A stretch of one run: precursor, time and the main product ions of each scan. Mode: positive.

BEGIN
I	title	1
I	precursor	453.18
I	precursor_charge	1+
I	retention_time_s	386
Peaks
453.1792 100
375.1432 34
421.1495 26
297.1479 23
357.1716 22
315.1229 22
357.1329 20
343.1541 20
297.1115 19
311.1272 19
329.1399 19
173.0962 18
227.1064 17
241.1228 17
269.1178 17
435.1600 16
315.1584 16
241.0854 16
343.1184 16
283.1330 16
325.1061 16
447.3474 16
END

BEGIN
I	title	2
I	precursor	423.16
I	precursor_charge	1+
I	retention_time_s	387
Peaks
391.1389 100
345.1335 99
285.1119 83
359.1486 82
239.1077 82
327.1587 82
257.1168 80
387.1816 78
271.1324 78
241.1221 77
359.1848 75
317.1378 73
299.1274 72
267.1381 70
171.1167 68
373.1681 67
227.1069 65
363.1450 65
159.0806 64
271.0972 63
313.1056 63
201.0905 62
END

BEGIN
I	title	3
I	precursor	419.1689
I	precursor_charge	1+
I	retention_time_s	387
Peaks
419.1690 100
401.1546 14
355.1903 11
299.1274 10
355.1525 10
253.1230 9
239.1069 9
401.1986 9
341.1378 8
313.1434 8
387.1451 8
383.1876 8
373.2010 8
295.1313 8
309.1847 7
157.1018 7
341.1759 7
309.1481 7
267.1378 7
107.0852 7
255.1383 7
211.1125 7
END

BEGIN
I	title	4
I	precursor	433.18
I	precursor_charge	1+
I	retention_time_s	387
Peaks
415.1778 100
369.1702 90
295.1322 75
397.1641 69
253.1223 63
123.0806 61
281.1530 60
355.1544 60
267.1381 59
337.1412 57
327.1575 56
401.1237 54
387.1815 54
213.0912 53
119.0853 53
225.1269 52
109.0648 51
401.1676 51
309.1475 49
211.1120 49
145.1011 49
183.1170 48
END

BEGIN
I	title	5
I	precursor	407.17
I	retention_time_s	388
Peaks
407.1690 100
389.1559 27
329.1388 22
343.1553 21
311.1272 19
283.1331 19
241.1216 18
269.1177 18
297.1481 17
375.1458 17
255.1384 17
361.1653 16
287.1294 15
315.1595 14
371.1446 14
301.1427 14
227.1073 13
315.1220 13
183.1167 13
347.1509 13
389.1989 13
357.1337 12
END

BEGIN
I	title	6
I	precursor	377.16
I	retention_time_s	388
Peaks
377.1591 100
359.1491 31
331.1542 29
313.1433 29
271.1324 21
317.1398 19
285.1482 18
299.1275 18
253.1224 18
225.1275 16
183.1166 16
359.1873 16
313.1798 16
229.1219 14
341.1383 14
171.1170 13
345.1347 13
299.1636 13
257.1539 12
243.1377 12
267.1384 12
215.1071 12
END

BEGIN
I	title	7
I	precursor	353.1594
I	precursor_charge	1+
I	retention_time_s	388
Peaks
353.1579 100
335.1490 87
275.1277 86
215.1068 84
229.1223 71
187.1116 65
201.0907 62
247.1332 61
289.1433 60
173.0959 60
307.1536 57
321.1342 57
317.1373 55
257.1177 55
159.1167 49
243.1021 49
293.1367 48
303.1222 47
233.1172 46
205.0855 44
159.0804 44
317.1750 41
END

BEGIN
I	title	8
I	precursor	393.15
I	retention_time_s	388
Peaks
393.1525 100
375.1390 22
375.1844 21
315.1219 18
241.1220 17
287.1276 17
361.1269 16
255.1380 16
329.1431 16
329.1743 16
315.1583 16
269.1166 15
227.1073 15
301.1430 14
269.1530 14
357.1703 14
255.1022 14
333.1334 14
343.1547 13
297.1483 13
229.1229 13
245.1168 13
END

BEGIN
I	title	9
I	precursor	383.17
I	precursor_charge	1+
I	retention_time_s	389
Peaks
305.1375 100
259.1323 92
287.1273 82
245.1171 82
333.1335 70
217.1223 65
227.1064 65
273.1135 63
319.1541 63
365.1606 58
203.1065 52
185.0959 49
351.1449 47
231.1371 47
291.1218 46
273.1447 46
213.0914 45
277.1422 45
199.1120 44
171.1168 44
241.1223 44
231.1013 42
END

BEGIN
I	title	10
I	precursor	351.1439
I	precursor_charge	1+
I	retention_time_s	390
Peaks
351.1422 100
333.1697 41
245.1168 33
287.1638 32
333.1327 30
273.1121 29
305.1378 29
291.1227 29
259.1327 28
305.1746 26
315.1587 23
227.1078 22
319.1181 22
269.1538 21
273.1483 21
231.1385 21
213.0911 20
259.0964 20
189.0912 20
231.1016 20
213.1272 20
157.1015 20
END

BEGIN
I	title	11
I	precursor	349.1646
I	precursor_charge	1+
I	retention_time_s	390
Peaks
349.1654 100
331.1542 60
303.1583 53
285.1483 48
271.1326 45
289.1434 39
313.1436 39
257.1543 37
243.1393 37
171.1168 35
157.1012 35
225.1273 30
229.1220 30
183.1171 27
211.1121 26
257.1175 26
159.1168 25
229.0864 24
215.1069 23
201.1274 22
243.1013 22
253.1222 22
END

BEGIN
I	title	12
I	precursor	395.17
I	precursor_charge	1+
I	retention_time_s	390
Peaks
395.1699 100
317.1387 60
377.1600 57
299.1277 53
271.1331 50
345.1341 44
257.1172 40
229.1214 39
349.1655 38
215.1077 38
331.1542 37
363.1438 36
285.1121 36
243.1389 33
303.1229 33
275.1277 32
359.1488 32
183.1163 32
243.1021 31
213.1279 31
289.1438 31
313.1429 31
END

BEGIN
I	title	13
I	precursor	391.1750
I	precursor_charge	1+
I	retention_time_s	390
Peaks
149.0235 100
391.1761 65
373.1650 26
313.1429 18
327.1600 17
345.1713 17
267.1387 16
331.1547 15
295.1324 15
285.1487 15
299.1284 12
167.0342 12
253.1224 11
257.1536 11
271.1326 11
183.1166 11
257.1175 11
145.1011 11
345.1326 10
215.1070 10
225.1277 10
171.1170 10
END

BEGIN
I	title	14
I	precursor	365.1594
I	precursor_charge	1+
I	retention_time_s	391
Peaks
365.1589 100
347.1492 63
287.1274 62
319.1536 51
301.1428 44
227.1071 41
305.1381 38
259.1320 38
273.1483 35
347.1863 34
333.1344 34
199.1115 34
241.1223 33
187.1115 33
315.1227 32
213.1276 30
245.1172 29
329.1755 29
231.1378 29
217.1226 28
157.1012 28
329.1376 27
END

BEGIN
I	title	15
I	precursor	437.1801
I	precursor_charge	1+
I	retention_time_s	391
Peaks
359.1489 100
341.1385 86
387.1440 83
405.1602 72
313.1432 68
419.1697 66
391.1763 64
299.1278 62
267.1032 61
285.1115 61
401.1552 60
257.1170 59
327.1222 57
373.1652 55
239.1063 53
253.1221 52
327.1596 52
211.1117 52
345.1344 51
281.1171 50
215.1071 49
227.1064 48
END

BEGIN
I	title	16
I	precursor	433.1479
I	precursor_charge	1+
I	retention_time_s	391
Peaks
417.1978 100
403.1364 81
371.1883 72
311.1634 66
399.1814 65
357.1339 58
375.1457 56
297.1107 56
339.1584 53
297.1478 53
237.1273 51
357.1689 50
329.1371 49
199.1109 49
325.1427 48
241.1222 48
227.1063 47
311.1273 47
119.0855 46
269.1167 45
107.0852 45
187.1115 44
END

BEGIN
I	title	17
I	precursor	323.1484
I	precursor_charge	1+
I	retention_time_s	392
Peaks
305.1376 100
323.1483 99
245.1178 90
217.1228 78
259.1321 75
277.1432 72
203.1065 67
231.1377 57
199.1123 55
157.1012 53
171.1170 49
305.1737 49
291.1226 47
189.0912 46
263.1258 45
145.1010 45
133.1013 45
161.0963 44
227.1073 43
119.0856 43
189.1271 40
177.0909 38
END

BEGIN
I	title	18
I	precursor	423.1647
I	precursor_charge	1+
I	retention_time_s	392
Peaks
423.1634 100
345.1330 20
405.1480 19
363.1440 18
299.1273 17
257.1179 17
299.1629 16
317.1383 16
345.1682 16
215.1069 15
285.1135 15
313.1112 14
239.1431 14
387.1828 14
285.1438 14
373.1237 14
271.1328 14
239.1083 14
359.1490 14
313.1423 13
303.1235 13
331.1186 13
END

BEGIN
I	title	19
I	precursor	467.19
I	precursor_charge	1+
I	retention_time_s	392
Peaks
389.1593 100
371.1487 91
283.1320 80
311.1273 78
435.1678 69
269.1164 68
417.1546 68
357.1341 66
287.1274 66
315.1225 65
241.1223 63
189.0911 62
227.1065 62
109.0650 61
329.1385 57
447.3466 56
255.1375 55
135.0805 54
229.1234 51
123.0804 50
239.1064 50
375.1446 50
END

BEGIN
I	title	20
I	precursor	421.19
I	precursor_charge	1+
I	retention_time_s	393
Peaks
421.1894 100
403.1779 44
343.1547 33
297.1474 32
357.1697 30
283.1325 29
329.1380 28
385.1629 26
339.1597 25
315.1584 24
211.1106 23
325.1432 23
389.1216 21
375.1817 21
371.1492 20
297.1112 20
227.1070 20
255.1384 20
283.0961 19
119.0857 19
389.1625 19
301.1426 19
END

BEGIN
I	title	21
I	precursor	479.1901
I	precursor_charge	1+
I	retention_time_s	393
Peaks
447.3478 100
211.1114 97
461.1756 93
355.1541 89
341.1367 87
337.1436 86
447.1688 86
401.1586 85
121.1011 85
83.0492 83
281.1180 81
163.0757 80
337.1797 77
323.1272 51
119.0858 51
281.1523 50
327.1584 50
145.1013 50
309.1466 50
197.1330 49
299.1257 48
201.0914 48
END

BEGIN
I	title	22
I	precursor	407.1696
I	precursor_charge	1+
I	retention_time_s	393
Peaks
407.1689 100
329.1386 29
389.1549 25
269.1173 21
241.1222 19
343.1542 18
301.1427 18
227.1071 16
283.1322 16
375.1436 16
361.1640 15
297.1478 15
347.1470 15
311.1270 15
255.1379 14
315.1227 14
357.1349 14
389.1982 14
269.1534 14
157.1015 14
197.1327 13
159.0802 13
END

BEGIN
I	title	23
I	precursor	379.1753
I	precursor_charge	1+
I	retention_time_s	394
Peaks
379.1761 100
315.1584 81
361.1658 79
301.1428 72
343.1542 54
255.1380 53
333.1701 53
199.1117 43
347.1510 42
283.1327 42
241.1225 41
213.1281 40
319.1542 40
185.0961 37
227.1073 37
287.1640 36
187.1124 35
227.1425 35
259.1335 35
329.1388 35
297.1477 34
269.1537 34
END

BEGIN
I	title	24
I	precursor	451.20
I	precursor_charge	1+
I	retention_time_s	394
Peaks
415.1725 100
433.1938 95
313.1432 88
299.1267 86
267.1381 84
341.1396 83
327.1598 83
253.1226 82
313.1067 82
387.1821 81
229.1226 81
447.3462 79
401.1605 77
373.1651 76
355.1539 75
373.1278 73
419.1345 73
327.1230 72
163.0758 70
337.1432 69
213.0914 68
225.1275 67
END

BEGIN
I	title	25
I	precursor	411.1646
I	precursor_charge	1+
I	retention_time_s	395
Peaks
411.1660 100
333.1337 55
273.1120 54
287.1271 44
379.1397 39
315.1220 37
315.1592 37
301.1063 35
213.0910 35
227.1070 34
259.1336 33
245.1172 32
229.1222 31
305.1384 30
157.1013 29
189.0910 29
393.1482 29
231.1006 29
255.1011 28
173.0961 28
241.1224 28
215.1069 28
END

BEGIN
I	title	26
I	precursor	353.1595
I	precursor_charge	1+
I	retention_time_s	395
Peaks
275.1275 100
353.1601 95
335.1487 79
215.1071 70
229.1229 68
187.1121 62
289.1434 61
257.1173 59
293.1383 57
247.1328 57
317.1379 56
307.1537 56
261.1116 55
321.1324 54
173.0962 49
233.1172 48
201.0912 48
191.1064 46
243.1005 43
159.1175 43
159.0806 43
157.1015 43
END

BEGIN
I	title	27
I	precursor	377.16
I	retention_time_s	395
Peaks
377.1589 100
359.1469 28
331.1540 26
299.1271 20
317.1388 19
359.1869 18
313.1427 18
257.1160 17
299.1636 17
253.1217 17
225.1273 16
271.1328 16
341.1397 16
243.1382 16
313.1795 16
239.1068 15
183.1167 15
243.1029 14
211.1118 14
229.1229 13
285.1486 13
199.1118 13
END

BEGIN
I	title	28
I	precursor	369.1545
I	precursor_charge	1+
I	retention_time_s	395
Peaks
231.1016 100
291.1231 92
273.1120 81
259.0966 69
245.1176 66
277.1068 63
187.1117 62
189.0911 60
337.1260 59
319.1177 57
173.0965 54
305.1378 52
213.0919 50
203.1066 49
159.1170 49
217.0868 48
217.1231 44
263.1269 44
249.1103 44
185.0962 44
175.0754 40
215.1071 37
END

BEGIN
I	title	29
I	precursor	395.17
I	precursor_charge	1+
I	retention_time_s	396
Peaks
395.1698 100
317.1380 70
271.1325 50
331.1539 50
257.1169 48
377.1566 48
299.1278 44
229.1229 43
359.1491 42
285.1118 41
335.1485 37
215.1062 37
289.1432 34
285.1484 33
363.1445 33
349.1651 32
203.1064 32
313.1431 32
243.1375 31
303.1227 31
171.1166 30
345.1329 30
END

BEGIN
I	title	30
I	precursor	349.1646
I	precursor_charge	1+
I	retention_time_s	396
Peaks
349.1654 100
331.1538 75
303.1586 51
285.1482 48
271.1324 46
243.1382 43
257.1537 36
289.1438 34
225.1279 29
197.1328 25
157.1012 25
229.1219 25
243.1012 24
313.1427 24
183.1170 23
173.0958 21
215.1072 21
211.1131 20
171.1177 20
253.1223 20
169.1015 19
187.1121 19
END

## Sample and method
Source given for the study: environmental samples
Acquired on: Q Exactive
Preparation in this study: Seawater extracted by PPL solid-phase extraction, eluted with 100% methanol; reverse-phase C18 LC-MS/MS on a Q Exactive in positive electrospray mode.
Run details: material: seawater dissolved organic matter; latitude and longitude as deposited: 34.85 N, 121.58 W; extract: PPL solid-phase extraction, methanol elution; method: C18 reverse phase, positive ESI, Q Exactive
Dataset: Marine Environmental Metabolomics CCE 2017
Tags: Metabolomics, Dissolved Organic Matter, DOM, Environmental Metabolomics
